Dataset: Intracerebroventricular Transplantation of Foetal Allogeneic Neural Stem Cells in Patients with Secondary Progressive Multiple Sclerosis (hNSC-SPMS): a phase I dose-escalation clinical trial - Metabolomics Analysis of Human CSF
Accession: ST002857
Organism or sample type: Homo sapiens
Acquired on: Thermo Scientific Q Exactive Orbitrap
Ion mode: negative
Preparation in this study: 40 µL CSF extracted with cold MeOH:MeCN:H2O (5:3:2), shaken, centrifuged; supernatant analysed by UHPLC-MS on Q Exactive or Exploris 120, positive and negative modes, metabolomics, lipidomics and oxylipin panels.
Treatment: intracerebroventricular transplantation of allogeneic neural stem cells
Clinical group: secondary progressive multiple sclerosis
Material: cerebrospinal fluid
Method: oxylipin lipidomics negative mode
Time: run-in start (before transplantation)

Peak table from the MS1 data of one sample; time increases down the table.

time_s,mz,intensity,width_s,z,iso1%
268,388.865,6.5e4,4,-,-
268,453.072,6.3e4,4,-,-
268,485.055,6.1e4,3,-,-
268,505.124,3.9e4,4,-,-
268,347.012,2.6e5,2,-,-
268,539.094,2.4e5,2,1,27
268,350.970,2.3e5,2,-,-
268,208.975,2.0e5,3,-,-
268,689.111,1.9e5,2,1,62
268,274.972,1.8e5,2,-,-
268,305.964,1.7e5,2,-,-
268,761.151,1.6e5,2,-,-
268,762.151,1.5e5,2,1,71
268,491.089,1.3e5,2,-,-
268,527.020,1.3e5,2,-,-
268,306.961,1.2e5,2,-,-
268,244.997,1.1e5,3,-,-
268,287.044,1.0e5,3,-,-
268,667.048,1.0e5,2,1,41
268,417.071,9.8e4,4,-,-
268,466.093,9.1e4,3,-,-
268,102.955,8.9e4,4,-,-
268,302.985,7.8e4,4,-,-
268,447.144,7.1e4,7,-,-
268,504.071,6.8e4,3,-,-
268,519.140,6.6e4,2,-,-
268,131.034,5.6e4,3,-,-
268,162.019,5.1e4,5,-,-
268,348.010,4.9e4,2,-,-
268,489.000,4.6e4,4,-,-
268,154.946,4.0e4,4,-,-
268,201.037,3.8e4,23,-,-
268,164.956,3.4e4,3,-,-
268,226.986,2.0e5,3,-,-
268,465.092,1.8e5,3,-,-
268,388.270,1.6e5,4,-,-
268,301.006,1.4e5,3,-,-
268,717.106,1.1e5,2,1,63
268,501.051,8.7e4,4,-,-
268,525.054,8.2e4,4,-,-
268,528.021,7.9e4,2,-,-
268,473.029,6.5e4,3,-,-
268,128.958,5.6e4,3,-,-
268,535.134,4.9e4,4,-,-
268,102.779,4.2e4,2,-,-
269,477.093,2.2e5,3,-,-
269,452.072,2.0e5,3,-,-
269,465.055,1.7e5,2,1,33
269,457.051,1.1e5,4,1,46
269,478.091,7.2e4,3,-,-
269,183.011,6.4e4,6,-,-
269,641.107,5.9e4,2,-,-
269,491.107,5.3e4,3,-,-
269,104.953,2.9e4,5,-,-
269,303.002,2.5e4,2,-,-
269,503.069,2.1e5,3,-,-
269,433.013,1.3e5,3,-,-
269,487.054,1.2e5,3,-,-
269,569.067,6.3e4,3,-,-
269,185.042,3.1e4,5,-,-
269,180.972,1.2e5,5,-,-
269,634.015,7.8e4,3,-,-
269,469.043,6.5e4,4,-,-
269,474.094,5.9e4,3,-,-
269,127.038,3.9e4,2,-,-
269,101.932,3.8e4,13,-,-
269,237.044,2.6e4,2,-,-
270,389.879,2.4e5,3,1,39
270,388.284,1.1e5,3,-,-
270,146.982,6.0e4,16,-,-
270,389.267,3.9e4,2,-,-
270,118.961,2.8e4,2,-,-
270,159.102,2.6e4,19,-,-
270,523.062,1.5e5,2,-,-
270,164.820,7.2e4,3,-,-
270,114.933,3.7e4,12,-,-
270,389.254,3.3e4,1,-,-
270,144.066,3.1e4,18,-,-
270,197.093,3.0e4,4,-,-
270,195.113,2.8e4,14,-,-
270,285.207,2.6e4,4,-,-
270,129.975,2.1e4,4,-,-
270,451.023,7.2e4,2,1,43
270,409.273,6.0e4,2,-,-
270,313.239,5.9e4,3,-,-
270,416.337,4.2e4,2,-,-
270,594.123,4.2e4,8,-,-
270,157.097,4.0e4,19,-,-
270,323.169,4.0e4,3,-,-
270,729.480,3.8e4,2,-,-
270,529.305,3.6e4,2,-,-
270,315.254,2.9e4,18,-,-
270,216.124,2.8e4,19,-,-
270,168.102,2.6e4,18,-,-
270,161.893,2.5e4,18,-,-
270,183.113,2.4e4,3,-,-
270,408.261,2.2e4,2,-,-
271,421.227,2.1e5,2,1,20
271,397.226,1.6e5,3,1,20
271,485.278,6.1e4,2,-,-
